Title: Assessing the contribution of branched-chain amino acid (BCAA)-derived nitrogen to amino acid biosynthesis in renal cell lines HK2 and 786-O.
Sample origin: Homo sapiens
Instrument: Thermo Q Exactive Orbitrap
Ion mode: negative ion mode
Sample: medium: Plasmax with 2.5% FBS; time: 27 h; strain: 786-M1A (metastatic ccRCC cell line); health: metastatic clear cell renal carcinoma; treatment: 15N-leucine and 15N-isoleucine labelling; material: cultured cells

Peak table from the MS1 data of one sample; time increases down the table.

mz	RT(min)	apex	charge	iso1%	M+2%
219.186	4.06	1.0e5	-	-	-
103.015	4.06	7.1e4	-	-	-
105.936	4.08	6.1e5	-	-	-
129.092	4.08	6.0e5	-	-	-
208.028	4.08	2.6e5	-	-	-
144.030	4.08	7.8e4	-	-	-
250.036	4.08	4.9e4	-	-	-
84.009	4.11	3.3e5	-	-	-
126.019	4.11	4.9e4	-	-	-
76.970	4.13	2.3e5	-	-	-
104.035	4.13	6.8e4	-	-	-
116.035	4.17	3.3e5	-	-	-
284.160	4.17	1.9e5	1	9	-
306.049	4.17	6.3e4	-	-	-
305.049	4.19	3.4e5	-	-	-
304.052	4.19	2.1e5	-	-	-
132.868	4.19	1.3e5	-	-	-
221.800	4.19	5.7e4	-	-	-
231.023	4.21	2.6e5	1	8	-
215.066	4.21	1.0e5	-	-	-
120.045	4.21	5.9e4	-	-	-
343.012	4.21	5.1e4	-	-	-
121.029	4.23	6.5e5	-	-	-
98.025	4.23	3.3e5	-	-	-
171.076	4.23	1.7e5	-	-	-
285.157	4.23	1.5e5	-	-	-
216.062	4.23	9.0e4	-	-	-
95.980	4.25	3.0e5	-	-	-
124.991	4.25	2.6e5	-	-	-
320.011	4.25	2.1e5	-	-	-
134.865	4.25	6.9e4	-	-	-
96.985	4.25	6.3e4	-	-	-
119.035	4.25	5.3e4	-	-	-
187.072	4.28	7.9e4	-	-	-
168.027	4.28	6.7e4	-	-	-
189.040	4.28	6.6e4	-	-	-
139.023	4.30	5.1e4	-	-	-
397.988	4.30	4.9e4	-	-	-
84.009	4.32	3.3e5	-	-	-
96.977	4.32	2.4e5	-	-	-
160.061	4.32	8.7e4	-	-	-
202.108	4.32	6.0e4	-	-	-
80.917	4.34	1.7e5	-	-	-
149.097	4.34	1.1e5	-	-	-
102.064	4.36	1.8e5	-	-	-
192.033	4.36	9.0e4	-	-	-
301.071	4.40	6.9e4	-	-	-
117.928	4.40	6.8e4	-	-	-
121.029	4.42	6.5e5	-	-	-
138.019	4.42	5.6e5	-	-	-
123.902	4.44	7.8e5	-	-	-
105.936	4.44	5.9e5	-	-	-
116.928	4.44	5.6e5	-	-	-
170.996	4.44	4.8e5	-	-	-
125.900	4.44	3.1e5	-	-	-
178.072	4.44	2.7e5	1	9	-
164.035	4.44	1.6e5	-	-	-
129.092	4.47	6.0e5	-	-	-
76.970	4.47	2.4e5	-	-	-
194.939	4.47	5.2e4	-	-	-
116.071	4.49	2.0e5	-	-	-
249.170	4.49	1.1e5	-	-	-
227.071	4.51	4.9e4	-	-	-
146.966	4.53	6.4e5	-	-	-
125.900	4.53	2.7e5	-	-	-
170.079	4.53	9.9e4	-	-	-
283.163	4.53	7.7e4	-	-	-
277.144	4.53	5.2e4	-	-	-
131.090	4.55	2.9e5	-	-	-
90.971	4.55	2.5e5	-	-	-
214.070	4.55	1.0e5	-	-	-
171.960	4.55	5.0e4	-	-	-
173.957	4.57	4.1e5	1	15	-
95.980	4.57	3.3e5	-	-	-
123.902	4.59	7.5e5	-	-	-
105.936	4.59	6.3e5	-	-	-
107.934	4.59	2.8e5	-	-	-
155.947	4.59	9.3e4	-	-	-
206.046	4.59	7.6e4	-	-	-
114.936	4.64	2.9e5	-	-	-
86.025	4.64	7.3e4	-	-	-
94.993	4.64	5.8e4	-	-	-
80.917	4.66	1.6e5	-	-	-
325.184	4.66	4.9e4	-	-	-
301.120	4.68	6.8e4	-	-	-
244.905	4.68	5.4e4	-	-	-
78.919	4.70	1.4e5	-	-	-
302.117	4.70	5.8e4	-	-	-
96.977	4.72	2.3e5	-	-	-
322.008	4.72	1.8e5	-	-	-
95.980	4.76	3.3e5	-	-	-
85.029	4.76	2.9e5	-	-	-
188.036	4.76	1.2e5	-	-	-
233.021	4.76	1.1e5	-	-	-
232.026	4.76	8.2e4	-	-	-
121.050	4.76	7.8e4	-	-	-
145.050	4.76	5.5e4	-	-	-
90.971	4.79	2.4e5	-	-	-
319.076	4.79	5.7e4	-	-	-
113.035	4.79	5.3e4	-	-	-
